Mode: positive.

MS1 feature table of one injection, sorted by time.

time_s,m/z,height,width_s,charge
148,187.059,1.2e1,4,-
148,138.057,1.8e1,3,-
150,143.961,1.2e1,5,-
150,114.970,1.1e1,6,-
152,219.967,4.3e1,3,-
152,349.993,2.7e1,2,-
152,171.029,2.5e1,2,-
152,247.964,3.0e1,3,-
153,139.024,1.1e1,7,-
154,103.055,4.4e1,2,-
154,107.052,1.9e1,3,-
156,179.073,2.4e1,2,-
157,111.985,1.2e1,3,-
157,114.976,1.1e1,5,-
157,434.157,4.2e1,3,-
158,368.102,3.7e1,3,-
158,169.981,1.3e1,5,-
158,143.958,1.2e1,4,-
158,112.961,1.1e1,9,-
159,158.003,1.2e1,3,-
160,157.141,1.2e1,5,-
160,169.047,1.5e1,4,-
160,145.934,1.4e1,6,-
161,155.035,2.1e1,2,-
161,195.122,1.9e1,3,-
161,217.104,2.6e1,5,-
161,115.969,1.0e1,5,-
164,308.092,3.9e1,3,-
164,319.040,1.1e1,3,-
164,404.154,5.0e1,6,-
164,132.099,1.2e1,2,-
165,173.130,2.5e1,3,-
165,158.004,1.1e1,3,-
165,279.142,3.0e1,4,-
165,281.153,2.7e1,3,-
166,141.961,4.4e1,35,-
166,145.932,1.7e1,7,-
167,156.968,1.1e1,4,-
167,516.233,1.0e1,4,-
167,158.085,1.2e1,3,-
168,112.960,1.0e1,5,-
169,171.997,1.2e1,8,-
170,322.210,1.0e1,3,-
171,145.927,1.3e1,8,-
172,114.970,1.7e1,4,-
173,113.967,4.9e1,8,-
173,233.151,4.7e1,2,-
174,189.127,2.0e1,3,-
175,363.172,1.6e1,3,-
175,213.163,1.1e1,3,-
176,169.979,1.1e1,7,-
176,350.071,1.4e1,3,-
177,320.135,2.0e1,3,-
177,350.064,1.6e1,3,-
177,145.930,1.5e1,3,-
177,114.969,1.2e1,2,-
178,143.958,1.0e1,6,-
178,158.007,1.3e1,6,-
179,143.963,1.0e1,4,-
180,359.233,1.1e1,4,-
180,115.963,1.3e1,5,-
181,112.958,1.0e1,4,-
181,112.017,1.2e1,16,-
183,261.134,2.2e1,5,-
184,298.095,4.6e1,4,-
184,145.934,1.5e1,4,-
185,502.124,3.1e1,3,-
186,231.176,4.1e1,3,-
186,206.041,1.2e1,2,-
187,111.021,2.4e1,14,-
187,186.959,3.2e1,11,-
187,156.972,1.5e1,6,-
187,111.986,1.4e1,4,-
188,157.087,2.1e1,4,-
188,110.019,1.2e1,4,-
188,154.994,1.1e1,8,-
188,145.931,1.0e1,4,-
189,112.960,1.1e1,4,-
191,186.957,3.3e1,12,-
192,141.959,3.9e1,3,-
192,263.144,1.3e1,2,-
193,192.066,2.4e1,4,-
193,209.094,1.7e1,3,-
193,159.093,1.5e1,3,-
194,115.968,1.3e1,5,-
195,307.171,5.3e1,3,-
195,411.090,4.5e1,2,-
195,207.068,2.2e1,3,-
195,295.169,2.1e1,2,-
195,165.060,1.4e1,3,-
195,158.081,2.2e1,2,-
195,376.174,1.2e1,3,-
196,139.026,1.5e1,3,-
196,156.963,1.3e1,4,-
197,128.953,5.3e1,104,-
198,171.992,1.1e1,5,-
199,145.931,1.2e1,9,-
200,111.982,1.4e1,6,-
200,114.973,1.1e1,5,-
200,305.160,2.5e1,2,-
200,277.119,1.8e1,4,-
200,169.976,1.4e1,6,-
200,100.509,1.1e1,8,-
201,757.216,5.0e1,3,-
201,111.020,3.3e1,15,-
202,156.971,1.2e1,4,-
203,731.162,1.5e1,3,-
203,158.003,1.5e1,6,-
205,599.169,2.3e1,4,-
205,551.929,1.1e1,2,-
208,145.934,1.4e1,7,-
208,141.961,4.6e1,17,-
208,111.984,1.6e1,6,-
209,115.964,1.4e1,8,-
209,787.223,3.2e1,4,-
209,695.060,1.1e1,3,-
210,693.072,2.0e1,4,-
210,614.346,1.2e1,4,-
212,611.159,5.2e1,3,-
212,186.959,2.9e1,6,-
212,117.937,1.0e1,8,-
214,334.037,2.9e1,3,-
214,158.009,1.4e1,4,-
214,163.098,1.3e1,3,-
214,127.075,1.2e1,3,-
214,156.970,1.2e1,6,-
214,263.142,1.0e1,5,-
215,111.021,3.2e1,5,-
215,145.935,1.1e1,4,-
216,437.182,1.6e1,6,-
216,111.981,1.5e1,4,-
217,607.597,4.8e1,2,2
217,597.136,2.2e1,3,-
218,635.075,3.9e1,4,-
218,680.069,3.2e1,4,-
218,682.068,1.3e1,4,-
218,110.019,1.1e1,7,-
218,683.086,1.1e1,4,-
218,130.160,2.4e1,3,-
218,605.130,1.7e1,4,-
219,693.082,4.3e1,4,1
219,141.963,3.3e1,6,-
219,154.986,1.3e1,4,-
220,114.970,1.2e1,13,-
220,143.960,1.0e1,2,-
221,727.201,3.5e1,4,-
221,111.018,2.9e1,4,-
221,444.216,1.9e1,3,-
222,112.017,1.2e1,7,-
223,401.164,5.0e1,3,-
223,128.951,3.6e1,4,-
223,186.961,3.3e1,7,-
223,147.045,1.8e1,5,-
224,743.204,2.1e1,4,-
225,110.017,1.1e1,7,-
225,169.975,1.6e1,2,-
226,141.962,4.2e1,11,-
226,111.019,2.7e1,4,-
226,145.933,1.0e1,4,-
227,111.986,2.6e1,10,-
227,115.968,1.1e1,12,-
227,408.176,5.0e1,4,-
228,265.157,5.4e1,3,-
228,743.202,1.9e1,4,-
229,597.156,3.8e1,3,1
229,681.068,3.5e1,4,-
229,114.972,1.5e1,5,-
229,451.121,1.4e1,3,-
229,580.619,1.4e1,3,-
229,338.546,3.3e1,6,2
229,584.583,1.5e1,3,-
230,607.596,4.1e1,6,-
230,1214.192,3.5e1,3,-
230,461.101,1.5e1,5,-
230,186.960,2.6e1,9,-
230,182.086,1.0e1,2,-
231,158.004,1.6e1,8,-
231,111.986,1.3e1,8,-
232,406.167,5.2e1,6,-
232,408.181,5.1e1,2,-
232,409.181,4.3e1,3,-
232,1217.214,1.6e1,5,-
233,608.098,5.3e1,3,1
233,207.137,2.2e1,2,-
233,1218.253,1.0e1,3,-
233,564.152,4.4e1,5,-
233,600.109,4.1e1,3,2
233,341.140,2.6e1,4,-
233,620.088,1.5e1,4,1
233,1741.431,1.5e1,3,-
233,1779.406,1.1e1,4,-
234,592.107,5.2e1,3,-
234,618.074,3.4e1,4,-
234,1725.434,2.6e1,2,-
234,1710.454,2.4e1,2,-
234,310.038,1.7e1,3,-
234,1169.265,1.4e1,3,-
234,331.053,1.4e1,4,-
234,549.145,1.2e1,4,-
235,1151.300,4.6e1,3,-
